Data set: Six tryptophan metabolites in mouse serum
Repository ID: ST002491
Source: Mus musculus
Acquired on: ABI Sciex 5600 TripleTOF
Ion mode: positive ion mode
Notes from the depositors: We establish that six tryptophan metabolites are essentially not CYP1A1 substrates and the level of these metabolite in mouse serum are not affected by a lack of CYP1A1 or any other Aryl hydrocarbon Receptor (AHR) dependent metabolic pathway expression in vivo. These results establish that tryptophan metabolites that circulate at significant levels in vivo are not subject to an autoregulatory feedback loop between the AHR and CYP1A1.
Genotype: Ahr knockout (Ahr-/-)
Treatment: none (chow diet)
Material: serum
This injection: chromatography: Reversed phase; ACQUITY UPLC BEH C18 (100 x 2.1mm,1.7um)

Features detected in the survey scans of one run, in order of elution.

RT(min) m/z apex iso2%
10.45 984.479 2.0e2 -
10.49 391.286 1.0e3 -
10.49 966.361 5.4e2 -
10.49 355.173 3.8e2 -
10.49 236.163 3.7e2 -
10.49 982.130 2.3e2 -
10.49 140.068 1.5e2 -
10.49 521.329 1.5e2 -
10.49 126.961 1.4e2 -
10.53 455.225 5.1e2 -
10.58 973.474 1.2e3 -
10.58 974.806 9.9e2 -
10.58 974.241 9.5e2 -
10.58 974.695 8.9e2 -
10.58 874.129 8.7e2 -
10.58 973.693 8.0e2 -
10.58 387.202 6.1e2 -
10.58 977.352 6.0e2 -
10.58 874.229 5.7e2 -
10.58 978.794 5.1e2 -
10.58 966.465 5.0e2 -
10.58 985.574 4.9e2 -
10.58 980.572 4.8e2 -
10.58 978.134 4.5e2 -
10.58 977.694 4.2e2 -
10.58 978.249 4.1e2 -
10.58 967.037 4.0e2 -
10.58 985.799 3.4e2 -
10.58 984.354 2.5e2 -
10.58 958.918 2.2e2 -
10.58 979.911 2.1e2 -
10.71 383.203 5.6e2 -
10.75 302.176 1.3e3 -
10.75 653.409 8.1e2 -
10.75 305.624 6.5e2 -
10.75 325.161 6.2e2 -
10.75 326.105 5.7e2 -
10.75 478.264 4.4e2 -
10.75 558.246 4.1e2 -
10.75 609.383 3.2e2 -
10.79 511.301 9.9e2 -
10.79 233.113 4.5e2 -
10.79 371.107 4.2e2 -
10.79 56.010 2.7e2 -
10.84 321.168 3.1e2 -
10.88 343.210 2.4e2 -
10.88 537.270 2.1e2 -
10.92 199.133 1.1e3 -
10.92 479.270 5.1e2 -
10.92 697.436 3.8e2 -
10.92 455.229 2.3e2 -
10.92 467.281 1.7e2 -
10.92 277.105 1.6e2 -
10.92 599.213 1.5e2 -
10.97 542.756 1.3e3 -
10.97 357.191 1.2e3 -
10.97 784.938 9.0e2 -
10.97 355.176 8.6e2 -
10.97 785.429 7.9e2 -
10.97 478.264 6.8e2 -
10.97 811.390 6.7e2 -
10.97 502.295 6.0e2 -
10.97 376.205 5.8e2 -
10.97 564.912 5.4e2 -
10.97 279.109 5.4e2 -
10.97 407.278 4.1e2 -
10.97 425.165 3.7e2 -
10.97 519.233 3.5e2 -
10.97 269.135 3.0e2 -
10.97 289.118 3.0e2 -
10.97 549.774 2.8e2 -
10.97 468.276 2.6e2 -
10.97 230.144 2.1e2 -
11.01 572.218 1.2e3 54
11.01 520.270 1.1e3 -
11.01 829.400 1.1e3 -
11.01 280.111 1.0e3 -
11.01 389.269 7.9e2 -
11.01 533.750 7.4e2 -
11.01 795.926 7.2e2 -
11.01 613.248 7.2e2 53
11.01 267.098 7.1e2 -
11.01 276.104 6.5e2 -
11.01 800.400 6.0e2 -
11.01 533.185 5.9e2 -
11.01 287.612 5.6e2 -
11.01 281.110 5.6e2 -
11.01 553.745 4.9e2 -
11.01 823.388 4.6e2 -
11.01 806.916 4.6e2 -
11.01 553.214 4.3e2 -
11.01 557.250 3.3e2 -
11.01 518.224 3.3e2 -
11.01 741.461 3.2e2 -
11.01 546.263 3.2e2 -
11.01 271.125 3.0e2 -
11.01 278.608 2.9e2 -
11.01 61.039 1.5e2 -
11.01 122.964 1.2e2 -
11.05 450.268 7.4e2 -
11.05 535.273 6.7e2 -
11.05 395.169 5.4e2 -
11.05 504.762 5.2e2 -
11.05 544.261 5.1e2 -
11.05 319.241 4.8e2 -
11.05 526.514 4.0e2 -
11.05 533.193 3.8e2 -
11.05 598.212 3.5e2 -
11.05 413.265 3.4e2 -
11.05 259.615 2.5e2 -
11.05 296.615 1.8e2 -
11.10 549.237 1.2e3 -
11.10 392.228 1.2e3 -
11.10 229.143 1.2e3 -
11.10 427.194 9.5e2 -
11.10 968.550 9.3e2 -
11.10 947.570 5.4e2 -
11.10 552.245 4.1e2 -
11.10 627.168 4.0e2 -
11.10 522.895 3.8e2 -
11.10 536.236 3.7e2 -
11.10 335.126 3.6e2 -
11.10 279.157 3.3e2 -
11.10 563.268 2.8e2 -
11.10 263.133 2.4e2 -
11.10 124.087 1.7e2 -
11.10 323.077 1.7e2 -
11.14 277.141 1.1e3 -
11.14 275.126 1.0e3 -
11.14 420.258 9.4e2 -
11.14 571.215 9.1e2 -
11.14 285.110 8.7e2 -
11.14 319.161 7.8e2 -
11.14 637.197 4.9e2 -
11.14 628.250 3.7e2 -
11.14 567.221 3.2e2 -
11.14 255.160 2.3e2 -
11.18 488.298 7.0e2 -
11.18 448.304 5.5e2 -
11.22 430.295 9.6e2 -
11.31 353.193 1.0e3 -
11.31 261.108 8.1e2 -
11.31 512.269 6.4e2 -
11.31 427.159 5.6e2 -
11.31 171.102 4.6e2 -
11.31 489.322 4.5e2 -
11.31 162.076 2.9e2 -
11.31 415.263 1.8e2 -
11.35 309.165 1.0e3 -
11.35 281.174 4.3e2 -
11.35 521.275 4.2e2 -
11.35 496.274 1.7e2 -
11.35 53.013 1.3e2 -
11.40 329.196 1.0e3 -
11.40 235.134 4.0e2 -
11.40 269.176 2.1e2 -
11.44 923.577 1.2e3 -
11.44 387.252 5.4e2 -
11.44 683.256 3.9e2 -
11.44 515.314 2.6e2 -
11.48 623.397 6.2e2 -
11.48 448.266 4.1e2 -
11.48 493.239 2.8e2 -
11.48 315.177 2.6e2 -
11.48 249.186 1.7e2 -
11.53 257.175 1.3e3 -
11.53 401.216 1.1e3 -
11.53 351.180 8.5e2 -
11.53 275.187 7.1e2 -
11.53 309.169 6.2e2 -
11.53 667.427 4.7e2 -
11.53 266.173 4.2e2 -
11.53 413.269 3.9e2 -
11.53 329.158 2.6e2 -
11.57 437.302 7.9e2 -
11.57 253.144 5.4e2 -
11.57 554.250 4.1e2 -
11.57 343.212 3.2e2 -
11.57 89.940 2.6e2 -
11.61 497.324 7.8e2 -
11.61 255.160 7.7e2 -
11.61 439.319 2.8e2 -
11.61 117.934 1.3e2 -
11.66 603.299 2.7e2 -
11.70 489.318 7.0e2 -
11.70 384.206 3.4e2 -
11.70 211.169 3.4e2 -
11.70 755.486 3.0e2 -
11.70 551.201 2.7e2 -
11.70 190.933 1.6e2 -
11.74 333.167 1.1e3 -
11.74 390.221 9.8e2 -
11.74 185.117 8.5e2 -
11.74 367.213 7.7e2 -
11.74 158.154 6.5e2 -
11.74 561.262 2.7e2 -
11.74 509.290 2.1e2 -
11.74 269.136 2.0e2 -
11.74 405.269 1.8e2 -
11.79 565.229 4.9e2 -
11.79 295.189 4.7e2 -
11.79 755.472 3.5e2 -
11.79 309.166 2.1e2 -
11.79 236.165 1.9e2 -
11.79 843.526 1.9e2 -
11.79 156.965 1.4e2 -
11.83 378.286 4.2e2 -
11.83 455.267 3.7e2 -
11.83 316.221 3.6e2 -
11.83 335.124 3.6e2 -
11.83 453.212 3.3e2 -
11.83 580.343 2.6e2 -
11.83 96.960 2.6e2 -
11.83 295.153 1.7e2 -
11.83 71.928 1.2e2 -
11.87 61.039 1.1e2 -
11.92 475.341 1.1e3 -
11.92 477.286 3.5e2 -
12.00 261.146 8.7e2 -
12.00 415.230 7.5e2 -
12.00 239.164 5.1e2 -
12.00 387.254 3.3e2 -
12.00 55.007 1.5e2 -
12.04 252.158 1.0e3 -
12.04 572.296 5.9e2 -
12.04 550.313 4.9e2 -
12.04 633.683 4.3e2 -
12.04 521.308 2.8e2 -
12.04 233.115 2.1e2 -
12.04 244.192 1.9e2 -
12.04 301.141 1.7e2 -
12.04 143.959 1.5e2 -
12.04 363.178 1.4e2 -
12.04 269.174 1.4e2 -
12.04 89.939 1.1e2 -
12.09 502.293 6.8e2 -
12.09 325.163 5.9e2 -
12.09 377.230 4.6e2 -
12.09 367.209 4.2e2 -
12.09 425.306 3.7e2 -
12.09 381.225 3.3e2 -
12.09 366.140 3.1e2 -
12.09 293.172 3.1e2 -
12.09 140.068 3.1e2 -
12.09 263.164 2.0e2 -
12.13 323.182 9.8e2 -
12.13 621.303 9.4e2 -
12.13 459.337 6.0e2 -
12.13 413.259 4.5e2 -
12.13 319.226 4.5e2 -
12.13 173.079 4.4e2 -
12.13 425.254 4.0e2 -
12.13 488.306 3.7e2 -
12.13 585.303 3.2e2 -
12.13 108.080 2.9e2 -
12.13 411.327 2.6e2 -
12.13 381.187 2.2e2 -
12.13 421.310 2.2e2 -
12.13 98.961 1.9e2 -
12.13 53.014 1.7e2 -
12.13 90.506 1.1e2 -
12.17 221.153 8.4e2 -
12.17 279.159 5.6e2 -
12.17 359.220 3.1e2 -
12.22 60.044 2.0e2 -
12.26 423.200 9.0e2 -
12.30 632.174 1.0e3 -
12.30 633.178 9.3e2 -
12.30 584.257 8.5e2 -
12.30 357.227 7.8e2 -
12.30 275.186 7.2e2 -
12.35 857.544 1.0e3 -
12.35 497.272 7.1e2 -
12.35 349.199 3.7e2 -
12.39 485.234 1.2e3 -
12.39 580.297 1.0e3 -
12.39 499.260 9.2e2 -
12.39 603.291 8.2e2 -
12.39 384.248 7.1e2 -
12.39 467.225 4.6e2 -
12.39 118.086 3.6e2 -
12.39 529.258 3.4e2 -
12.39 643.284 3.2e2 -
12.43 478.195 6.7e2 -
12.43 392.227 5.2e2 -
12.43 579.280 3.1e2 -
12.48 277.143 6.7e2 -
12.52 517.331 1.0e3 -
12.52 623.379 9.5e2 -
12.52 448.261 8.9e2 -
12.52 475.338 8.2e2 -
12.52 621.303 7.5e2 -
12.52 489.311 7.3e2 -
12.52 462.267 7.1e2 -
12.52 307.263 4.0e2 -
12.52 547.351 3.0e2 -
12.52 233.115 1.8e2 -
12.56 556.221 7.6e2 -
12.56 615.356 7.0e2 -
12.56 597.249 4.8e2 -
12.56 415.321 4.2e2 -
12.56 315.218 3.3e2 -
12.61 263.164 1.0e3 -
12.61 511.288 9.4e2 -
12.61 534.318 7.3e2 -
12.61 545.270 6.3e2 -
12.61 303.155 5.7e2 -
12.61 553.216 5.2e2 -
12.61 541.289 4.5e2 -
12.61 354.160 3.0e2 -
12.61 283.190 2.5e2 -
12.61 217.106 2.3e2 -
12.65 375.238 1.2e3 -
12.69 491.303 1.1e3 -
12.69 213.109 8.9e2 -
12.69 399.324 8.7e2 -
12.69 337.199 6.8e2 -
12.69 333.165 6.5e2 -
12.69 600.331 6.4e2 -
12.69 535.324 5.7e2 -
12.69 556.295 5.2e2 -
12.69 398.188 5.2e2 -
12.69 499.291 5.0e2 -
12.69 350.255 4.6e2 -
12.69 458.331 4.4e2 -
12.69 253.179 3.5e2 -
12.69 373.216 3.3e2 -
12.69 100.957 2.0e2 -
12.74 506.332 6.7e2 -
12.74 489.318 4.6e2 -
12.74 557.342 4.3e2 -
12.74 305.173 3.6e2 -
12.78 566.323 1.1e3 -
12.78 451.230 9.5e2 -
12.78 407.276 2.9e2 -
12.82 431.314 7.1e2 -
12.82 295.154 6.2e2 -
12.82 317.137 4.5e2 -
12.82 439.322 2.6e2 -
12.86 540.365 1.2e3 -
12.86 495.259 5.7e2 -
12.91 483.295 8.9e2 -
12.91 593.384 4.6e2 -
12.91 637.408 4.1e2 -
12.91 569.336 3.5e2 -
12.91 423.235 3.1e2 -
12.95 597.249 7.3e2 43
12.95 524.288 6.2e2 -
12.95 674.416 4.9e2 -
12.95 549.358 4.7e2 -
12.95 505.335 4.6e2 -
12.95 281.118 4.6e2 -
12.95 558.318 4.3e2 -
12.95 332.209 3.3e2 -
12.95 226.180 3.0e2 -
12.95 289.178 2.2e2 -
12.99 457.284 1.2e3 -
12.99 536.333 1.1e3 -
12.99 615.352 1.1e3 -
12.99 479.284 9.8e2 -
12.99 555.293 9.4e2 -
12.99 520.348 7.6e2 -
12.99 550.339 7.5e2 -
12.99 225.186 5.4e2 -
12.99 686.903 4.2e2 -
12.99 823.600 3.4e2 -
12.99 515.305 3.2e2 -
12.99 78.999 2.5e2 -
12.99 357.204 2.5e2 -
12.99 291.195 2.5e2 -
12.99 411.281 1.8e2 -
12.99 185.116 1.8e2 -
12.99 85.940 1.7e2 -
12.99 115.963 1.6e2 -
13.04 417.335 6.3e2 -
13.04 490.295 6.0e2 -
13.04 589.234 3.8e2 -
13.04 329.230 2.8e2 -
13.08 249.184 1.0e3 -
13.08 307.188 8.9e2 -
13.08 381.226 7.9e2 -
13.08 291.158 4.0e2 -
13.08 60.044 2.7e2 -
13.17 588.367 8.1e2 -
13.17 251.163 3.3e2 -
13.21 409.258 1.1e3 -
13.21 695.453 8.7e2 -
13.21 783.507 4.9e2 -
13.25 335.219 9.1e2 -
13.25 520.321 9.0e2 -
13.25 608.376 5.5e2 -
13.25 143.958 3.7e2 -
13.25 434.771 3.3e2 -
13.30 739.478 3.9e2 -
13.34 281.173 1.3e3 -
13.34 546.356 8.8e2 -
13.34 607.402 7.5e2 -
13.34 365.227 7.2e2 -
13.34 584.386 5.9e2 -
13.34 449.326 4.2e2 -
